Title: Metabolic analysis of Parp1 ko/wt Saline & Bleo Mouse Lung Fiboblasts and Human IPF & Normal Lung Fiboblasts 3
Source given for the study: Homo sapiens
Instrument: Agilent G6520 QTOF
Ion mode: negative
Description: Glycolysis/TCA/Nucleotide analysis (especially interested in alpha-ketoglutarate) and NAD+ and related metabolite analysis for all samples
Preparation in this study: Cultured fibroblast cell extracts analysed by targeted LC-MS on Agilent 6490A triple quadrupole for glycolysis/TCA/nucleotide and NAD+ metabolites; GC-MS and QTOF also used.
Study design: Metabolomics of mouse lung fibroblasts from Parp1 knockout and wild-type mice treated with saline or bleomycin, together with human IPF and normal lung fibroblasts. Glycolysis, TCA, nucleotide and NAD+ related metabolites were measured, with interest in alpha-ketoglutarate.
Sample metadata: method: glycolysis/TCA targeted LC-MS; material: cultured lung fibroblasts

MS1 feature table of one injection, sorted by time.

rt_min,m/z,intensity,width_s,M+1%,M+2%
31.19,249.160,5.3e2,10,-,-
31.21,271.082,7.2e2,10,-,-
31.21,725.518,5.7e2,14,-,-
31.21,152.932,5.4e2,14,-,-
31.21,113.019,5.1e2,23,-,-
31.21,724.491,5.0e2,10,-,-
31.22,176.988,9.8e2,38,-,-
31.24,146.024,6.2e2,10,-,-
31.24,234.922,4.5e2,8,-,-
31.26,262.061,6.0e2,17,-,-
31.27,305.247,6.8e2,51,-,-
31.27,272.881,5.8e2,11,-,-
31.27,981.785,5.0e2,9,-,-
31.29,174.952,8.4e2,9,-,-
31.29,347.007,6.4e2,12,-,-
31.29,882.021,5.4e2,35,-,-
31.29,692.971,4.4e2,10,-,-
31.31,136.891,7.8e2,10,-,-
31.31,884.003,5.8e2,44,-,-
31.32,968.998,7.4e2,44,-,-
31.32,151.049,4.8e2,10,-,-
31.34,121.034,1.0e3,46,-,-
31.34,435.083,9.1e2,22,-,-
31.34,314.907,7.9e2,12,-,-
31.34,339.029,5.3e2,8,-,-
31.36,336.897,8.4e2,19,-,-
31.37,1080.008,6.0e2,86,-,-
31.39,357.933,7.5e2,7,-,-
31.39,969.014,5.4e2,7,-,-
31.41,1007.997,9.8e2,89,-,-
31.41,271.086,8.5e2,19,-,-
31.41,269.247,7.9e2,32,-,-
31.41,136.889,7.8e2,10,-,-
31.41,1034.989,7.3e2,87,-,-
31.41,449.098,6.0e2,32,-,-
31.42,884.012,6.6e2,17,-,-
31.42,286.105,5.5e2,8,-,-
31.42,365.035,4.6e2,9,-,-
31.44,177.041,8.6e2,13,-,-
31.44,724.495,4.7e2,15,-,-
31.46,173.956,7.5e2,57,-,-
31.46,136.935,6.7e2,13,-,-
31.47,593.974,5.8e2,30,-,-
31.49,279.231,6.3e2,34,-,-
31.49,211.064,5.6e2,34,-,-
31.49,345.014,4.8e2,10,-,-
31.51,288.908,1.0e3,50,-,-
31.52,693.975,8.4e2,9,-,-
31.52,129.091,7.7e2,40,-,-
31.52,199.171,6.7e2,23,-,-
31.52,150.932,5.7e2,19,-,-
31.52,357.927,5.6e2,9,-,-
31.54,299.003,8.1e2,24,-,-
31.56,225.080,5.8e2,14,-,-
31.57,242.175,5.8e2,13,-,-
31.57,233.924,5.8e2,61,-,-
31.57,423.094,4.6e2,10,-,-
31.59,271.153,6.8e2,15,-,-
31.59,884.012,5.7e2,13,-,-
31.59,262.063,5.7e2,12,-,-
31.59,250.041,5.5e2,14,-,-
31.59,1063.018,4.8e2,46,-,-
31.60,481.961,6.4e2,25,-,-
31.60,387.022,5.6e2,6,-,-
31.60,192.958,5.1e2,13,-,-
31.60,151.051,4.9e2,19,-,-
31.62,195.031,5.1e2,11,-,-
31.62,272.885,5.0e2,9,-,-
31.64,136.893,6.5e2,10,-,-
31.67,177.041,8.8e2,21,-,-
31.67,209.935,7.2e2,47,-,-
31.67,257.926,6.1e2,46,-,-
31.67,828.985,5.7e2,24,-,-
31.69,709.942,6.7e2,43,-,-
31.69,345.086,5.8e2,18,-,-
31.69,262.065,5.1e2,11,-,-
31.69,303.233,5.0e2,10,-,-
31.69,1006.981,4.9e2,37,-,-
31.69,260.914,4.6e2,10,-,-
31.70,183.007,7.7e2,12,-,-
31.70,150.936,7.4e2,29,-,-
31.70,1046.005,7.3e2,94,-,-
31.70,332.918,5.1e2,19,-,-
31.72,435.079,8.9e2,16,-,-
31.72,725.517,5.3e2,12,-,-
31.74,305.017,9.4e2,41,-,-
31.75,265.147,7.9e2,75,-,-
31.75,92.927,5.7e2,29,-,-
31.75,1036.061,5.3e2,36,-,-
31.75,608.103,4.9e2,23,-,-
31.77,253.219,9.5e2,5,-,-
31.77,603.959,8.3e2,56,-,-
31.79,271.086,5.8e2,10,-,-
31.79,236.175,4.8e2,8,-,-
31.80,357.932,7.2e2,66,-,-
31.80,757.986,5.9e2,16,-,-
31.80,269.248,5.6e2,7,-,-
31.82,225.079,4.5e2,11,-,-
31.84,884.002,7.5e2,22,-,-
31.84,332.912,6.6e2,29,-,-
